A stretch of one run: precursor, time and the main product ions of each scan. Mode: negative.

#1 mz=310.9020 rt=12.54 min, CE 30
(232.9243 3)
(274.8808 100)
(292.8914 58)

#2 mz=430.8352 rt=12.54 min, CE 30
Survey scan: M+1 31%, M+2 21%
(314.8734 3)
(412.8248 100)

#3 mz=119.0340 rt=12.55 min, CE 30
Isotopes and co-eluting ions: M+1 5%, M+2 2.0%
(51.8342 66)
(52.1589 63)
(59.5913 72)
(59.7007 77)
(65.4963 67)
(67.6544 68)
(67.7393 60)
(69.7907 74)
(80.1104 65)
(94.0287 100)
(104.0474 66)
(104.5053 72)
(105.2487 68)

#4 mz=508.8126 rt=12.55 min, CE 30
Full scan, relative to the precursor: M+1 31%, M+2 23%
(412.8233 4)
(472.7947 1)
(490.8020 37)
(508.8125 100)

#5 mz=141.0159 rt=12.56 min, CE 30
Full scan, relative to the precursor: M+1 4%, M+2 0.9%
(50.8498 4)
(51.5195 3)
(52.3815 3)
(59.0127 100)
(60.7549 3)
(68.6347 3)
(73.2826 3)
(74.0071 3)
(79.6742 4)
(85.5499 3)
(87.8588 3)
(109.7411 4)
(112.7615 3)

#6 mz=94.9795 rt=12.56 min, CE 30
(76.9690 100)
(94.9796 29)

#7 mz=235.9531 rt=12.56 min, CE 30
(59.0128 2)
(61.9873 100)
(217.9092 7)

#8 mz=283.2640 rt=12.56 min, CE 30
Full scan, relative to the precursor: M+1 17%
(200.9536 1)
(201.0250 1)
(283.2642 100)

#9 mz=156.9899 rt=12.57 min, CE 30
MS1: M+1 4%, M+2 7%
(58.9834 2)
(59.0127 100)

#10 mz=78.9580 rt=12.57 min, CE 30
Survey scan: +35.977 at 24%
(78.9178 1)
(78.9580 100)

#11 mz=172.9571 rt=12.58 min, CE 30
(154.9464 100)
(172.9571 13)

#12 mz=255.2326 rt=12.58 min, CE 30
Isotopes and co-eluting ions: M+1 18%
(154.9465 11)
(172.9571 11)
(176.9285 1)
(194.9393 2)
(255.2328 100)

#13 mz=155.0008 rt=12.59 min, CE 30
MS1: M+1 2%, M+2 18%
(59.0127 100)
(136.9358 5)

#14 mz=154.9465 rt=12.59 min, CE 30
(59.0127 100)
(136.9358 4)
(154.9465 46)

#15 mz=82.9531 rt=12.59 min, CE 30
(66.9582 3)
(82.9531 100)

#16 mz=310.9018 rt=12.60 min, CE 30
(232.9242 3)
(274.8808 100)
(292.8914 57)

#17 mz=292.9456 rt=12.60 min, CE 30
(232.9243 20)
(274.8808 100)

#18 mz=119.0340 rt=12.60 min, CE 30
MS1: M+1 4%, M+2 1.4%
(51.2961 94)
(61.5826 100)
(63.8315 85)
(80.3940 90)

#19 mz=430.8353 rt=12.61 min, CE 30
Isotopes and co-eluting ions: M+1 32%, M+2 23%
(314.8730 2)
(412.8246 100)

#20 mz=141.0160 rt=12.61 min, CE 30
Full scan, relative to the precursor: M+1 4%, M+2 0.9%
(52.3962 3)
(56.7900 4)
(59.0127 100)
(64.4644 4)
(69.0656 4)
(82.7430 4)
(85.8785 4)
(91.7400 4)
(113.3100 4)
(137.2165 4)

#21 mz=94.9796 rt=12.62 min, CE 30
(76.9690 100)
(94.9796 28)

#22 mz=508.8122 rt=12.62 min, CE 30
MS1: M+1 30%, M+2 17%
(85.8772 1)
(412.8243 5)
(490.8018 37)
(508.8125 100)

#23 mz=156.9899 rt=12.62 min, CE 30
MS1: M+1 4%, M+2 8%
(59.0127 100)

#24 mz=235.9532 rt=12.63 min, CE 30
(61.9872 100)
(217.9093 6)

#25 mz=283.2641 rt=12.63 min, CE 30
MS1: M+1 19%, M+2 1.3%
(283.2639 100)

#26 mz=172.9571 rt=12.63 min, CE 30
(154.9465 100)
(172.9572 13)

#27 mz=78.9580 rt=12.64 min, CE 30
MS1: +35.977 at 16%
(78.9126 1)
(78.9178 1)
(78.9580 100)

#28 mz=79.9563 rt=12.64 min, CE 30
(79.9563 100)

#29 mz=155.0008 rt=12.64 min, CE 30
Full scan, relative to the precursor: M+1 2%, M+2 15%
(58.9834 2)
(59.0127 100)
(136.9359 4)

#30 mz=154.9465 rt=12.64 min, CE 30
(58.9834 2)
(59.0127 100)
(136.9358 5)
(154.9464 43)

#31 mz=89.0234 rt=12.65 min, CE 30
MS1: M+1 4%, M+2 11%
(63.9482 1)
(64.0723 1)
(71.0127 2)
(71.0307 1)
(80.0522 1)
(87.0077 2)
(89.0233 100)

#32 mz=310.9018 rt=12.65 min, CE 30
(232.9244 3)
(274.8809 100)
(292.8914 59)

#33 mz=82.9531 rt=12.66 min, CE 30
(66.9581 3)
(82.9531 100)

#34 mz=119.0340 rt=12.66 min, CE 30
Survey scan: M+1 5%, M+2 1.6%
(53.1678 91)
(54.2198 97)
(58.2270 100)
(61.1971 97)
(67.1127 99)
(74.1771 100)
(102.8539 93)
(110.0015 92)
(112.4576 93)

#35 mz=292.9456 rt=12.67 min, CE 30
(232.9244 21)
(274.8809 100)

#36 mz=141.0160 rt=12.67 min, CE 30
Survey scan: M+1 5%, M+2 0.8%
(55.4569 3)
(59.0127 100)
(66.5204 3)
(101.5233 4)
(118.1591 4)
(121.8267 3)
(137.7880 4)

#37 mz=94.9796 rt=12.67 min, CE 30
(76.9689 100)
(94.9795 27)

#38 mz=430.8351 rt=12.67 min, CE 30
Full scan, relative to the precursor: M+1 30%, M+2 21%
(314.8730 2)
(412.8246 100)

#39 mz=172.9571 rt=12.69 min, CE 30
(154.9465 100)
(172.9572 13)

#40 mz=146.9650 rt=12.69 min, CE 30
(50.0021 2)
(55.1438 2)
(55.8412 2)
(61.9872 100)
(67.8328 2)
(73.5164 3)
(83.1089 2)
(100.7263 2)
(116.7187 3)
(133.6625 2)
(143.7941 2)

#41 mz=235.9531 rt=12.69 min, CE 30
(59.0127 2)
(61.9872 100)
(217.9093 7)

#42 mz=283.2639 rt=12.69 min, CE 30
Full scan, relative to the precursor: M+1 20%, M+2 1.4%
(201.0249 1)
(283.2641 100)

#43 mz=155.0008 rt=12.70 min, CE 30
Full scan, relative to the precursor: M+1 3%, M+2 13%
(59.0127 100)
(136.9358 6)

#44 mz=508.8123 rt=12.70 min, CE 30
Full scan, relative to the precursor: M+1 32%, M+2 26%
(412.8246 5)
(490.8015 34)
(508.8124 100)

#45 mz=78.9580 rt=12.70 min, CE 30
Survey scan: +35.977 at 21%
(78.9126 1)
(78.9179 1)
(78.9580 100)
(79.0022 1)

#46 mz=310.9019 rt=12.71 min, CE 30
(232.9242 2)
(274.8808 100)
(292.8914 55)

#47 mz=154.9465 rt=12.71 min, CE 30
(59.0127 100)
(136.9358 5)
(154.9464 45)

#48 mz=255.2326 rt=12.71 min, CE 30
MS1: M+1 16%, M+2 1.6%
(154.9465 12)
(172.9572 13)
(176.9284 1)
(194.9391 2)
(236.9097 1)
(255.2328 100)

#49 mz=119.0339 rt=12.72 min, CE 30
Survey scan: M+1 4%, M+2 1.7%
(60.9613 51)
(61.9873 100)
(94.0288 94)
(97.9886 56)

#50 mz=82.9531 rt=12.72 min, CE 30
(66.9581 3)
(82.9531 100)

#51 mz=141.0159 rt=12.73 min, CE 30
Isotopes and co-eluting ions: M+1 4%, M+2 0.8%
(59.0127 100)
(122.8703 3)
(130.1068 4)
(130.9068 3)

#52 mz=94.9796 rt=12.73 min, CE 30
(76.9690 100)
(94.9796 28)

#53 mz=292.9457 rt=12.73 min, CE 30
(232.9244 20)
(274.8809 100)

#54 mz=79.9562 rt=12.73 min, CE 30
(79.9098 1)
(79.9563 100)

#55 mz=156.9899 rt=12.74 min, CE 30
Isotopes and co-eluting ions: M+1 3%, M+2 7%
(59.0127 100)
(61.0169 2)

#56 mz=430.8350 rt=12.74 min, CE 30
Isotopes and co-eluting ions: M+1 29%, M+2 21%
(412.8246 100)

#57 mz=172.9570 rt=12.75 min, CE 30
(154.9465 100)
(172.9571 13)

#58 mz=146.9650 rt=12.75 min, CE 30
(61.9872 100)
(79.6370 2)
(93.9336 2)
(141.3982 2)

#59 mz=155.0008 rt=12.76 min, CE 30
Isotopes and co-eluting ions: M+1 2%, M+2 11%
(59.0128 100)
(136.9358 4)

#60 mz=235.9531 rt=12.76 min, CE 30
(61.9873 100)
(217.9092 6)

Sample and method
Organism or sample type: Mus musculus
Acquired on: Thermo Q Exactive HF-X Orbitrap
Preparation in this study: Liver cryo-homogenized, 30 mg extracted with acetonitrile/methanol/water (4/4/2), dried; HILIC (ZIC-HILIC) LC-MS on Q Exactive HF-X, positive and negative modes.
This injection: method: HILIC negative mode; material: Liver; treatment: fasting 18 h; extract: acetonitrile/methanol/water 4/4/2; genotype: hepatic Pptc7 knockout
Study: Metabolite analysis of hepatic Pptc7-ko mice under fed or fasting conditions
